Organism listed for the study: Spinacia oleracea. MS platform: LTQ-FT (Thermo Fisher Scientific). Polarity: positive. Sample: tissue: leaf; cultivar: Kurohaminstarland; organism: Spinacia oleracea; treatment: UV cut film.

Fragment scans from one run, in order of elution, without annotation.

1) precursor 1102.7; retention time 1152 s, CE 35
# mass/charge,Relative
339.3,0.10
485.2,0.14
486.3,0.15
608.3,0.08
647.3,0.14
648.2,0.28
665.2,0.79
666.3,1.00
1044.5,0.24
1084.5,0.37

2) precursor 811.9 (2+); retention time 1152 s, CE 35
# mass/charge,Relative
666.1,0.25
666.9,0.17
680.1,0.73
680.9,0.65
723.1,0.23
736.7,1.00
737.5,0.89
788.6,0.29
1165.5,0.25
1166.5,0.18

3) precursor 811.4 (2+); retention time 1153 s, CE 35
# mass/charge,Relative
666.0,0.27
679.7,0.47
680.5,0.66
722.7,0.29
736.3,0.67
736.9,1.00
788.0,0.19
1164.4,0.27
1165.4,0.25
1221.5,0.16

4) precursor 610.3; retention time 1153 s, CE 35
# mass/charge,Relative
195.1,0.18
365.2,0.14
368.2,0.12
397.2,1.00
398.2,0.25
436.2,0.13
448.2,1.00
449.2,0.25
577.2,0.22
578.3,0.11

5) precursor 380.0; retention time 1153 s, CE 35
# mass/charge,Relative
310.0,0.09
311.0,0.30
311.9,1.00

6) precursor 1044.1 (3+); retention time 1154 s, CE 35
# mass/charge,Relative
989.2,0.77
1003.5,0.70
1012.4,0.45
1013.1,0.60
1018.5,1.00
1019.2,0.52
1024.6,0.40
1370.9,0.38
1428.0,0.57
1483.0,0.46

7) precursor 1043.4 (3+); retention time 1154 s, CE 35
# mass/charge,Relative
986.4,0.23
988.9,0.35
1003.5,0.57
1009.1,0.42
1012.1,0.34
1018.3,1.00
1019.5,0.21
1022.2,0.23
1427.8,0.25
1482.6,0.38

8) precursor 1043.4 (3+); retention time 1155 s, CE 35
# mass/charge,Relative
983.3,0.31
988.9,0.43
1003.0,0.41
1009.2,0.41
1012.2,0.74
1018.2,1.00
1022.4,0.40
1427.6,0.27
1428.3,0.27
1482.7,0.44

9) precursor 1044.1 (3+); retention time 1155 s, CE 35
# mass/charge,Relative
989.4,0.50
990.1,0.33
1003.2,0.39
1005.5,0.45
1009.2,0.69
1018.5,1.00
1019.4,0.44
1022.5,0.48
1428.3,0.33
1482.9,0.58

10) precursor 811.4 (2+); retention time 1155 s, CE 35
# mass/charge,Relative
665.8,0.11
666.5,0.18
680.1,0.66
680.9,0.16
723.0,0.16
736.6,1.00
737.5,0.20
788.1,0.15
1164.5,0.18
1165.5,0.14

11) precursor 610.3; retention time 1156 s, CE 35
# mass/charge,Relative
195.1,0.18
365.2,0.15
368.2,0.11
397.2,0.96
398.2,0.27
436.0,0.13
448.2,1.00
449.2,0.24
577.2,0.23
578.3,0.09

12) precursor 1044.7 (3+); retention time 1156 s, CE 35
# mass/charge,Relative
978.3,0.44
987.5,0.42
989.8,0.75
1004.1,0.58
1009.5,0.47
1013.0,0.84
1013.7,0.42
1018.8,1.00
1023.1,0.64
1483.9,0.69

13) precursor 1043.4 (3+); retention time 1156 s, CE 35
# mass/charge,Relative
964.2,0.79
989.1,0.83
1008.7,0.55
1009.5,0.61
1012.2,0.95
1018.5,1.00
1022.4,0.62
1428.0,0.58
1451.7,0.53
1483.5,0.46

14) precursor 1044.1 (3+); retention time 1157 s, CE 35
# mass/charge,Relative
987.3,0.49
988.9,0.50
1009.1,0.81
1012.6,1.00
1018.4,0.91
1019.2,0.48
1025.0,0.41
1428.3,0.38
1482.7,0.63
1483.9,0.48

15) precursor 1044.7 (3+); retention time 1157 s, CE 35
# mass/charge,Relative
989.8,0.45
1003.8,0.59
1009.8,0.56
1012.9,0.44
1015.2,0.32
1018.8,1.00
1019.6,0.42
1023.1,0.71
1025.1,0.42
1484.0,0.77

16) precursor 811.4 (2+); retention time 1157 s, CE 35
# mass/charge,Relative
666.1,0.36
680.0,1.00
680.9,0.20
723.0,0.17
736.2,0.71
736.9,0.94
788.5,0.21
1164.4,0.31
1165.4,0.23
1221.5,0.19

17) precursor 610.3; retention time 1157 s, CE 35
# mass/charge,Relative
195.1,0.19
236.2,0.09
365.2,0.13
368.2,0.11
397.2,0.93
398.2,0.23
436.1,0.11
448.2,1.00
449.2,0.24
577.2,0.21

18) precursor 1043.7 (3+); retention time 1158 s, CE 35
# mass/charge,Relative
957.9,0.44
989.3,0.46
1009.2,0.71
1012.3,0.65
1018.4,0.97
1022.5,1.00
1027.9,0.43
1427.7,0.49
1482.7,0.54
1483.6,0.55

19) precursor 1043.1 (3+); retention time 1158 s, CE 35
# mass/charge,Relative
987.0,0.36
988.8,1.00
1003.0,0.31
1005.6,0.31
1012.3,0.67
1018.1,1.00
1022.3,0.56
1369.9,0.33
1427.7,0.48
1482.6,0.36

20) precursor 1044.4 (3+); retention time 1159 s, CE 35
# mass/charge,Relative
983.5,0.45
989.0,0.57
1003.2,0.49
1009.1,0.53
1012.5,0.68
1013.3,0.63
1018.4,1.00
1019.2,0.62
1428.2,0.67
1482.7,0.44

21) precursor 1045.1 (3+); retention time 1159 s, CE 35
# mass/charge,Relative
982.1,0.30
984.2,0.46
989.8,0.53
990.4,0.30
1004.1,0.49
1009.9,0.49
1013.1,0.72
1019.1,1.00
1023.4,0.29
1484.6,0.45

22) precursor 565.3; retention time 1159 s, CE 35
# mass/charge,Relative
353.3,0.44
357.5,0.29
450.3,0.26
471.2,0.30
491.7,0.42
517.1,0.25
533.4,0.53
544.1,0.83
545.7,1.00
547.1,0.27

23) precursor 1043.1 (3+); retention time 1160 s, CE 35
# mass/charge,Relative
983.2,0.36
989.1,0.76
995.1,0.32
1003.0,0.51
1009.0,0.46
1011.7,0.34
1012.5,0.42
1018.5,1.00
1482.9,0.55
1483.7,0.34

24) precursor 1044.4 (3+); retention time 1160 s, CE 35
# mass/charge,Relative
983.3,0.27
989.3,0.27
989.9,0.26
1009.3,0.39
1012.5,0.33
1013.3,0.29
1018.8,1.00
1019.7,0.48
1022.8,0.47
1483.6,0.40

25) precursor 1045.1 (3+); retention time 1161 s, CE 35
# mass/charge,Relative
981.7,0.53
984.4,0.47
990.0,0.94
1010.1,0.75
1013.4,0.96
1019.3,1.00
1020.1,0.49
1453.7,0.58
1484.3,0.63
1485.2,0.47

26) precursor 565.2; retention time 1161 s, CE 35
# mass/charge,Relative
284.3,0.19
386.7,0.28
389.2,0.48
414.9,0.30
509.2,0.55
529.4,0.21
536.9,0.41
543.2,1.00
547.2,0.16
551.1,0.26

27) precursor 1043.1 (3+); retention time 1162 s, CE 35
# mass/charge,Relative
988.6,0.61
1005.9,0.53
1008.7,0.70
1012.3,0.67
1018.3,1.00
1018.9,0.66
1428.6,0.47
1451.8,0.45
1474.1,0.47
1483.5,0.60

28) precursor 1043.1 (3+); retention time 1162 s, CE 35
# mass/charge,Relative
979.7,0.57
988.8,0.96
1012.1,0.52
1012.7,0.45
1018.1,1.00
1019.0,0.69
1021.8,0.52
1369.8,0.49
1427.7,0.85
1482.6,0.78

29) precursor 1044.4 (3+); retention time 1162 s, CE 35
# mass/charge,Relative
989.1,0.73
1003.4,0.61
1004.2,0.48
1009.1,0.73
1012.5,0.51
1013.3,0.79
1018.5,1.00
1019.1,0.84
1023.3,0.63
1483.5,0.95

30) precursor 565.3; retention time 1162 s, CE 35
# mass/charge,Relative
345.5,0.38
386.2,0.63
463.0,0.40
487.3,0.74
529.1,0.39
541.7,0.67
543.2,0.49
547.1,1.00
552.5,0.32
555.5,0.66

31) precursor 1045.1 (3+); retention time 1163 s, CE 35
# mass/charge,Relative
989.9,0.54
1013.0,0.71
1013.9,0.58
1019.2,1.00
1023.0,0.38
1023.7,0.48
1029.3,0.37
1429.3,0.51
1482.0,0.39
1484.5,0.51

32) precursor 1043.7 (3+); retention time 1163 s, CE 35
# mass/charge,Relative
989.2,0.61
1003.7,0.41
1011.9,0.60
1014.6,0.48
1018.6,1.00
1370.3,0.46
1427.6,0.39
1452.2,0.40
1480.4,0.92
1482.9,0.44

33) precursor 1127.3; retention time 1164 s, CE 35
# mass/charge,Relative
952.4,0.05
1067.5,0.23
1068.7,1.00
1069.7,0.07
1083.5,0.04
1107.6,0.06
1108.6,0.27
1109.5,0.13

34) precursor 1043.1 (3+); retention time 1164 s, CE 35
# mass/charge,Relative
980.1,0.45
988.9,0.42
999.3,0.33
1002.9,0.49
1008.8,0.65
1012.2,0.53
1018.0,1.00
1022.4,0.33
1427.7,0.61
1482.6,0.48

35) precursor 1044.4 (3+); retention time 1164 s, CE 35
# mass/charge,Relative
986.8,0.70
989.4,0.88
1003.2,0.61
1009.5,0.79
1012.8,0.83
1018.7,1.00
1019.5,0.64
1020.2,0.62
1429.2,0.59
1483.3,0.78

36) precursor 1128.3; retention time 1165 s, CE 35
# mass/charge,Relative
592.2,0.12
842.4,0.32
899.6,0.18
1026.0,0.28
1069.5,1.00
1070.4,0.36
1084.6,0.31
1092.2,0.29
1109.7,0.72
1110.5,0.13

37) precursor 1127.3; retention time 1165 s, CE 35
# mass/charge,Relative
881.9,0.05
901.5,0.12
997.8,0.05
1066.5,0.09
1068.5,1.00
1069.6,0.08
1098.5,0.06
1108.6,0.31
1109.7,0.10

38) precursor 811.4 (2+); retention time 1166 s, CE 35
# mass/charge,Relative
666.5,0.17
680.1,0.69
681.0,0.13
723.0,0.13
736.6,1.00
737.5,0.17
788.4,0.12
1164.5,0.19
1165.5,0.13
1221.5,0.11

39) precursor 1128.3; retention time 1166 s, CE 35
# mass/charge,Relative
376.5,0.07
581.3,0.13
876.4,0.08
950.8,0.08
997.4,0.21
1068.8,0.34
1069.6,1.00
1070.5,0.21
1099.7,0.18
1109.7,0.27

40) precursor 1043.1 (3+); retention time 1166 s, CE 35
# mass/charge,Relative
952.4,0.52
983.3,0.69
989.1,1.00
1003.0,0.47
1009.1,0.70
1018.1,0.79
1022.1,0.58
1428.1,0.85
1445.0,0.51
1452.0,0.63

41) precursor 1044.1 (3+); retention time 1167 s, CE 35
# mass/charge,Relative
958.3,0.27
989.2,0.57
989.8,0.28
1006.9,0.33
1009.7,0.27
1012.4,0.28
1013.1,0.36
1018.4,1.00
1019.4,0.34
1483.2,0.47

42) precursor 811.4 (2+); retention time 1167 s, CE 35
# mass/charge,Relative
666.1,0.20
680.0,0.69
681.0,0.12
722.5,0.18
736.5,1.00
737.4,0.22
788.5,0.12
1164.4,0.20
1165.4,0.15
1221.5,0.14

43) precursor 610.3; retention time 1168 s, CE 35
# mass/charge,Relative
195.1,0.16
365.2,0.13
368.2,0.11
397.2,0.93
398.2,0.24
436.2,0.11
448.2,1.00
449.2,0.21
577.2,0.22
578.3,0.09

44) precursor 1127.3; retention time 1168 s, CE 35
# mass/charge,Relative
765.1,0.05
769.3,0.07
770.6,0.06
866.6,0.06
1040.7,0.05
1067.4,0.10
1068.6,1.00
1069.6,0.27
1108.6,0.39
1109.5,0.05

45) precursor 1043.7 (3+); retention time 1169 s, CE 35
# mass/charge,Relative
988.9,0.79
1003.2,0.67
1008.6,0.74
1011.7,0.51
1012.7,1.00
1018.1,0.82
1018.9,0.65
1022.6,0.70
1482.7,0.53
1483.3,0.53

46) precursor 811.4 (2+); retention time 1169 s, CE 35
# mass/charge,Relative
665.9,0.13
666.6,0.13
680.0,0.65
680.9,0.15
722.6,0.18
736.6,1.00
737.4,0.24
788.5,0.13
1164.4,0.20
1165.5,0.15

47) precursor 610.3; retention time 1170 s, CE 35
# mass/charge,Relative
195.1,0.17
365.2,0.12
368.2,0.11
397.1,0.94
398.2,0.24
436.2,0.11
448.2,1.00
449.2,0.22
577.3,0.22
578.2,0.10

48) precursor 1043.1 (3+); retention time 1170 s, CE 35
# mass/charge,Relative
959.0,0.45
982.9,0.53
1003.4,0.49
1009.1,0.84
1012.2,0.85
1018.1,1.00
1018.8,0.65
1022.0,0.47
1022.8,0.66
1482.7,0.82

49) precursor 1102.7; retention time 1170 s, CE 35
# mass/charge,Relative
485.4,0.18
486.2,0.14
608.3,0.10
647.2,0.20
648.3,0.22
665.2,0.46
666.2,1.00
893.4,0.09
1044.2,0.23
1084.5,0.32

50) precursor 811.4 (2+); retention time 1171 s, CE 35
# mass/charge,Relative
665.8,0.22
666.5,0.22
680.0,1.00
680.9,0.19
722.6,0.32
736.3,0.81
737.0,0.94
788.1,0.25
1164.5,0.31
1165.5,0.22

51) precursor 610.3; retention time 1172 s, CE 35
# mass/charge,Relative
195.1,0.17
236.1,0.09
365.2,0.14
368.1,0.11
397.2,0.97
398.3,0.25
436.1,0.14
448.2,1.00
449.2,0.24
577.2,0.25

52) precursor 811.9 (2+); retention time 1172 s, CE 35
# mass/charge,Relative
666.2,0.15
667.0,0.14
680.1,0.46
680.8,0.34
723.0,0.22
736.4,0.16
737.1,1.00
737.9,0.16
788.6,0.17
1165.4,0.22

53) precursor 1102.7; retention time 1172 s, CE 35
# mass/charge,Relative
485.4,0.21
486.3,0.27
607.3,0.14
608.3,0.11
647.3,0.26
648.4,0.31
665.2,0.75
666.3,1.00
1044.3,0.33
1084.4,0.42

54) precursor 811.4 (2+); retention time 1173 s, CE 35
# mass/charge,Relative
666.1,0.22
680.1,0.83
681.0,0.16
722.6,0.22
736.3,0.57
737.0,1.00
788.1,0.14
1164.4,0.24
1165.5,0.20
1222.4,0.13

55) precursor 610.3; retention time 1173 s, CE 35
# mass/charge,Relative
195.1,0.17
236.1,0.08
365.2,0.14
368.2,0.11
397.2,1.00
398.2,0.23
436.2,0.12
448.1,0.93
449.2,0.22
577.1,0.24

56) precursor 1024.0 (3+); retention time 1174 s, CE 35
# mass/charge,Relative
961.1,0.30
963.8,0.34
967.6,0.38
970.0,1.00
1000.9,0.30
1003.3,0.65
1341.9,0.76
1399.1,0.55
1400.0,0.36
1454.3,0.71

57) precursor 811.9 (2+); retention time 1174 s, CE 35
# mass/charge,Relative
666.2,0.17
667.0,0.15
680.4,1.00
722.8,0.15
736.7,0.77
737.3,0.68
737.9,0.18
788.6,0.23
1165.4,0.23
1166.4,0.19

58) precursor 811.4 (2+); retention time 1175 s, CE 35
# mass/charge,Relative
665.8,0.13
666.5,0.13
679.8,0.42
680.4,0.38
722.6,0.17
736.5,1.00
737.3,0.19
1164.5,0.21
1165.5,0.14
1221.5,0.10

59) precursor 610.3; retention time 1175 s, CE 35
# mass/charge,Relative
195.1,0.17
365.2,0.14
368.1,0.11
397.2,1.00
398.2,0.24
436.1,0.12
448.2,0.98
449.2,0.23
577.2,0.23
578.2,0.10

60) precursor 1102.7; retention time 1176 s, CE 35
# mass/charge,Relative
339.2,0.12
485.3,0.18
486.2,0.21
647.1,0.20
648.2,0.27
665.4,1.00
666.3,0.83
893.3,0.09
1044.5,0.24
1084.5,0.34

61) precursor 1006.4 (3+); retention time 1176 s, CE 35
# mass/charge,Relative
946.8,0.51
956.6,0.46
962.4,1.00
976.1,0.67
981.6,0.93
985.2,0.71
986.0,0.77
989.0,0.83
1225.0,0.76
1325.6,0.60

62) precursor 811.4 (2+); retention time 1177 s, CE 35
# mass/charge,Relative
666.1,0.31
680.0,0.86
680.9,0.21
722.6,0.27
736.3,0.59
737.0,1.00
788.2,0.23
1164.4,0.24
1165.5,0.22
1221.4,0.13

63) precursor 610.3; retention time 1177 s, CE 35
# mass/charge,Relative
195.1,0.18
236.2,0.09
365.2,0.13
368.1,0.14
397.2,0.96
398.2,0.24
436.1,0.12
448.2,1.00
449.3,0.21
577.2,0.23

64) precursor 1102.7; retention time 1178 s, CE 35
# mass/charge,Relative
339.2,0.09
485.2,0.12
486.2,0.16
647.3,0.14
648.3,0.20
665.3,0.65
666.3,1.00
893.2,0.12
1044.2,0.36
1084.4,0.34

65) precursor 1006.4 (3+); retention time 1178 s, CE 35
# mass/charge,Relative
926.9,0.57
956.5,0.45
962.6,1.00
970.2,0.70
981.2,0.50
985.8,0.48
989.1,0.86
1225.7,0.43
1316.8,0.55
1326.1,0.64

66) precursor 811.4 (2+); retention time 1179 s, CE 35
# mass/charge,Relative
666.1,0.23
680.1,0.80
681.0,0.13
722.4,0.12
723.0,0.16
736.5,1.00
737.4,0.22
788.1,0.16
1164.5,0.24
1165.5,0.15

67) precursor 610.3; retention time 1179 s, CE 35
# mass/charge,Relative
195.1,0.19
236.1,0.10
365.2,0.16
368.1,0.12
397.2,0.97
398.3,0.25
436.1,0.14
448.2,1.00
449.2,0.24
577.2,0.25

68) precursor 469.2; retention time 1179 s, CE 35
# mass/charge,Relative
250.1,0.11
289.2,0.23
306.9,0.23
348.1,0.12
371.1,0.15
414.9,0.26
425.4,0.11
433.0,0.78
450.4,0.52
451.1,1.00

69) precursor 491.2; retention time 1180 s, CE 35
# mass/charge,Relative
145.0,0.05
177.2,1.00
328.5,0.11
329.2,0.58
339.1,0.34
347.1,0.44
429.3,0.61
431.1,0.05
445.1,0.70
473.1,0.85

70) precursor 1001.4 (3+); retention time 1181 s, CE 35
# mass/charge,Relative
921.7,0.43
945.9,0.61
951.6,0.94
957.7,0.95
977.3,0.41
978.4,0.58
980.9,1.00
983.6,0.53
984.4,0.75
1317.8,0.39

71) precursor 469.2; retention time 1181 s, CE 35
# mass/charge,Relative
163.1,0.07
306.9,0.15
333.8,0.07
389.0,0.06
404.1,0.10
432.3,0.29
433.1,0.21
447.5,0.09
450.3,0.57
451.1,1.00

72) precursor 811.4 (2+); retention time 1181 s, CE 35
# mass/charge,Relative
665.8,0.13
666.4,0.12
679.8,0.31
680.5,0.47
723.1,0.13
736.6,1.00
737.5,0.22
788.1,0.17
1164.4,0.18
1165.4,0.14

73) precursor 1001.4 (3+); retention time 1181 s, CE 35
# mass/charge,Relative
921.8,0.45
945.8,0.55
951.1,0.37
951.8,0.71
957.4,1.00
977.7,0.70
980.3,0.98
983.8,0.93
1309.5,0.42
1318.0,0.71

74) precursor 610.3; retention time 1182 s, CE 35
# mass/charge,Relative
195.2,0.18
236.2,0.09
365.2,0.13
368.2,0.12
397.2,0.96
398.2,0.23
436.1,0.14
448.1,1.00
449.1,0.21
577.3,0.23

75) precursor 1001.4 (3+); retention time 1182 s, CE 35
# mass/charge,Relative
922.0,0.54
948.0,0.58
951.6,0.55
957.6,0.77
971.1,0.36
978.1,0.76
980.8,0.97
984.1,1.00
1309.2,0.50
1318.1,0.58

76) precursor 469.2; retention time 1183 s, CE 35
# mass/charge,Relative
163.0,0.12
289.1,0.12
307.0,0.19
311.3,0.07
329.9,0.06
415.2,0.08
432.6,0.18
433.3,0.21
450.3,0.69
451.2,1.00

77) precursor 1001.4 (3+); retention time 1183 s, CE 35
# mass/charge,Relative
915.8,0.51
921.8,0.70
942.5,0.34
951.4,0.44
957.4,0.89
974.8,0.32
978.0,0.64
980.4,0.95
983.8,0.88
1317.7,1.00

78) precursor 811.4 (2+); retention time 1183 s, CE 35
# mass/charge,Relative
666.0,0.21
679.8,0.45
680.4,0.39
722.6,0.22
736.5,1.00
737.4,0.23
787.8,0.10
1164.4,0.19
1165.5,0.13
1221.5,0.11

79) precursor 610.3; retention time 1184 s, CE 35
# mass/charge,Relative
195.1,0.17
236.2,0.09
365.3,0.13
368.2,0.10
397.2,0.97
398.3,0.22
436.1,0.12
448.2,1.00
449.2,0.24
577.2,0.22

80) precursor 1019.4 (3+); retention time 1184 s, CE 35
# mass/charge,Relative
939.9,0.56
965.1,0.29
966.3,0.26
969.7,0.57
975.5,1.00
994.7,0.35
998.6,0.46
1001.9,0.57
1345.2,0.39
1447.2,0.33

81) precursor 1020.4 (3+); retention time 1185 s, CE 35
# mass/charge,Relative
940.1,0.40
964.3,0.46
970.1,0.62
975.9,1.00
988.7,0.35
995.1,0.34
998.6,0.60
999.5,0.37
1002.1,0.57
1345.5,0.43

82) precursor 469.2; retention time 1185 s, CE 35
# mass/charge,Relative
293.2,0.07
307.3,0.05
329.2,0.08
348.8,0.04
432.1,0.04
433.0,0.09
450.2,1.00
451.3,0.67

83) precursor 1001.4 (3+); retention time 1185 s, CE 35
# mass/charge,Relative
921.8,0.47
941.2,0.31
947.7,0.44
951.5,0.89
957.7,0.67
963.7,0.32
980.4,1.00
983.5,0.58
1309.3,0.31
1402.9,0.29

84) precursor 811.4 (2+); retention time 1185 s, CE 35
# mass/charge,Relative
666.0,0.33
679.7,0.55
680.4,0.54
681.0,0.18
722.6,0.34
736.2,0.91
736.9,1.00
788.5,0.19
1164.5,0.36
1165.5,0.24

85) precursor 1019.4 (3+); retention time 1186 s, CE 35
# mass/charge,Relative
969.5,0.70
970.5,0.71
975.3,0.92
976.2,0.76
994.4,0.61
999.0,0.71
1002.1,1.00
1336.7,0.63
1345.2,0.84
1462.9,0.70

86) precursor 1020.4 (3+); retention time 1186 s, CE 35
# mass/charge,Relative
940.0,0.40
964.0,0.38
969.9,0.86
975.6,0.67
989.0,0.39
998.8,1.00
1002.2,0.42
1345.1,0.39
1447.2,0.46
1463.1,0.37

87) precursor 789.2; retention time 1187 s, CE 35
# mass/charge,Relative
318.0,0.17
333.1,1.00
375.0,0.05
494.9,0.08
656.8,0.06

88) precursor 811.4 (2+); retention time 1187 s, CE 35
# mass/charge,Relative
665.8,0.12
666.5,0.15
679.8,0.40
680.5,0.45
722.6,0.19
736.5,1.00
737.4,0.21
788.5,0.13
1164.5,0.21
1165.5,0.17

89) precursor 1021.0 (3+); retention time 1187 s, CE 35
# mass/charge,Relative
940.4,0.42
964.7,0.41
965.8,0.25
970.5,0.76
976.2,1.00
997.0,0.25
999.4,0.77
1002.8,0.34
1005.3,0.25
1346.4,0.38

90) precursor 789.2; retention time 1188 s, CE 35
# mass/charge,Relative
318.2,0.15
333.1,1.00
375.1,0.07
465.2,0.06
495.0,0.07
627.0,0.05
657.0,0.05

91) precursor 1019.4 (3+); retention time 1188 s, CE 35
# mass/charge,Relative
940.0,0.48
960.6,0.58
963.7,0.45
964.6,0.49
969.7,0.88
976.0,0.74
998.6,1.00
1001.9,0.60
1328.1,0.44
1345.6,0.51

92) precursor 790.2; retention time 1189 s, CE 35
# mass/charge,Relative
318.1,0.11
333.0,1.00
375.1,0.09
465.1,0.11
477.2,0.05
495.0,0.09
627.1,0.06
656.9,0.11

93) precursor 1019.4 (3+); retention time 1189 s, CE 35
# mass/charge,Relative
898.2,0.61
959.8,0.76
969.3,0.54
971.5,0.54
996.0,0.71
998.7,0.53
1001.0,0.48
1001.9,0.64
1147.7,0.45
1345.4,1.00

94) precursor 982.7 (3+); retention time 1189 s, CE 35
# mass/charge,Relative
928.0,0.28
939.6,0.32
945.8,0.40
951.7,0.47
957.4,0.72
959.1,0.30
961.7,1.00
964.8,0.72
1280.6,0.30
1289.6,0.63

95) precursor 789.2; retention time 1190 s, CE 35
# mass/charge,Relative
318.1,0.17
333.1,1.00
375.1,0.05
465.0,0.06
495.1,0.09
626.9,0.04
656.9,0.08

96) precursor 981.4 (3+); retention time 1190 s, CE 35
# mass/charge,Relative
902.9,0.40
945.5,0.56
951.6,0.68
957.7,1.00
959.0,0.37
961.3,0.45
962.0,0.47
964.7,0.49
1289.3,0.34
1391.8,0.35

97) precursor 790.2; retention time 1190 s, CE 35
# mass/charge,Relative
318.1,0.17
333.1,1.00
375.0,0.06
465.1,0.09
494.9,0.08
627.0,0.06
656.9,0.11

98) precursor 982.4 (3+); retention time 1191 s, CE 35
# mass/charge,Relative
897.0,0.56
927.7,0.37
945.9,0.50
951.5,0.72
957.3,0.82
958.6,0.32
961.3,1.00
964.9,0.80
1289.6,0.58
1391.3,0.36

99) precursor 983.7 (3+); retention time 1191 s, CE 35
# mass/charge,Relative
903.6,0.53
923.0,0.41
946.0,0.46
952.0,0.67
957.7,0.76
958.4,0.52
959.7,0.51
962.0,0.82
965.4,1.00
1290.7,0.42

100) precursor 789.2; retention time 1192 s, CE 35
# mass/charge,Relative
318.1,0.22
333.1,1.00
375.2,0.14
465.0,0.12
495.2,0.12
573.3,0.08
627.0,0.06
657.0,0.18

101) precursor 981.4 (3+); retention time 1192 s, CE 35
# mass/charge,Relative
902.9,0.40
942.4,0.40
945.8,0.49
951.6,0.90
957.4,1.00
961.4,0.63
964.9,0.95
1272.3,0.40
1280.7,0.43
1289.6,0.57

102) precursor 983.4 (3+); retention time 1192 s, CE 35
# mass/charge,Relative
903.1,0.46
922.3,0.38
942.6,0.29
946.0,0.48
952.0,0.51
957.8,0.69
961.9,0.66
965.1,1.00
1289.9,0.52
1392.0,0.33

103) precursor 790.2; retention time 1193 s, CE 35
# mass/charge,Relative
318.0,0.17
333.1,1.00
334.1,0.08
375.1,0.13
465.1,0.16
494.9,0.10
573.1,0.06
627.1,0.08
656.8,0.09
735.6,0.05

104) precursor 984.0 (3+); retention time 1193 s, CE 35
# mass/charge,Relative
943.4,0.66
946.9,0.65
952.6,0.74
958.0,0.67
958.7,0.95
962.8,0.64
965.5,0.87
966.2,0.66
1282.0,0.64
1290.9,1.00

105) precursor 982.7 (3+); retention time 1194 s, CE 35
# mass/charge,Relative
902.7,0.69
928.3,0.34
945.7,0.52
951.7,0.78
957.5,1.00
959.0,0.38
961.4,0.94
964.5,0.44
965.1,0.63
1416.4,0.33

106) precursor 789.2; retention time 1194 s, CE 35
# mass/charge,Relative
317.3,0.04
318.2,0.13
333.1,1.00
375.0,0.07
465.1,0.09
495.0,0.08
656.6,0.05

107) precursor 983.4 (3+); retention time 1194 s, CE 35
# mass/charge,Relative
903.0,0.50
922.5,0.40
942.8,0.33
946.5,0.35
951.8,0.75
957.6,0.53
958.7,0.40
962.0,1.00
965.0,0.74
1289.7,0.42

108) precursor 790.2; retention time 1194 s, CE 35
# mass/charge,Relative
262.7,0.36
375.2,0.48
430.0,0.53
571.0,0.55
602.0,0.35
642.9,0.85
694.2,0.45
731.5,0.57
761.9,1.00
765.2,0.35

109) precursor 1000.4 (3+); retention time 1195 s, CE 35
# mass/charge,Relative
914.9,0.19
920.8,0.44
951.2,0.22
969.7,0.58
975.5,1.00
979.7,0.72
982.9,0.37
1308.0,0.19
1316.5,0.32
1418.6,0.28

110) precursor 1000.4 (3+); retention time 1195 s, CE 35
# mass/charge,Relative
921.0,0.23
946.0,0.18
960.5,0.21
963.9,0.33
969.7,0.58
975.7,1.00
979.6,0.23
983.0,0.51
1317.0,0.40
1418.7,0.28

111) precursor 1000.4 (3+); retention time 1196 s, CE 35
# mass/charge,Relative
920.8,0.55
960.0,0.27
963.9,0.25
966.1,0.41
969.6,0.47
975.5,1.00
979.6,0.55
983.0,0.46
1316.5,0.37
1418.6,0.29

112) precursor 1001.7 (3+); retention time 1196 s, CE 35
# mass/charge,Relative
940.9,0.41
964.4,0.66
970.1,0.78
975.8,1.00
976.6,0.37
979.8,0.57
980.4,0.42
983.4,0.72
985.7,0.38
1317.2,0.53

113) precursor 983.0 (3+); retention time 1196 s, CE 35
# mass/charge,Relative
946.0,0.41
951.8,0.41
957.4,0.73
958.1,0.52
959.0,0.56
961.1,0.52
962.0,0.84
964.8,1.00
1289.5,0.62
1391.3,0.51

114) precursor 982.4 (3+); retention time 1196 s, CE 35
# mass/charge,Relative
921.5,0.44
928.0,0.43
932.7,0.42
960.3,0.41
961.0,0.84
964.0,1.00
964.8,0.59
1279.8,0.53
1288.6,0.52
1390.7,0.48

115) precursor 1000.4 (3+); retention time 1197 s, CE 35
# mass/charge,Relative
920.8,0.40
940.3,0.26
946.2,0.26
960.5,0.27
963.8,0.58
969.7,0.67
975.4,1.00
979.5,0.47
1316.7,0.45
1418.6,0.27

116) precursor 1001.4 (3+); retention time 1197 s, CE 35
# mass/charge,Relative
964.0,0.46
966.5,0.29
970.2,0.69
974.8,0.45
976.0,1.00
980.0,0.36
983.5,0.48
985.5,0.33
1317.0,0.31
1410.6,0.27

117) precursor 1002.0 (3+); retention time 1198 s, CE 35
# mass/charge,Relative
921.7,0.33
967.1,0.30
970.6,1.00
976.5,0.91
980.6,0.69
983.9,0.52
986.2,0.30
1317.7,0.40
1318.5,0.30
1419.8,0.31

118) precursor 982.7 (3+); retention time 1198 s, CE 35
# mass/charge,Relative
902.4,0.94
943.8,0.40
951.6,0.57
952.5,0.46
957.5,0.41
961.2,1.00
964.6,0.96
966.5,0.55
1289.2,0.60
1390.7,0.58
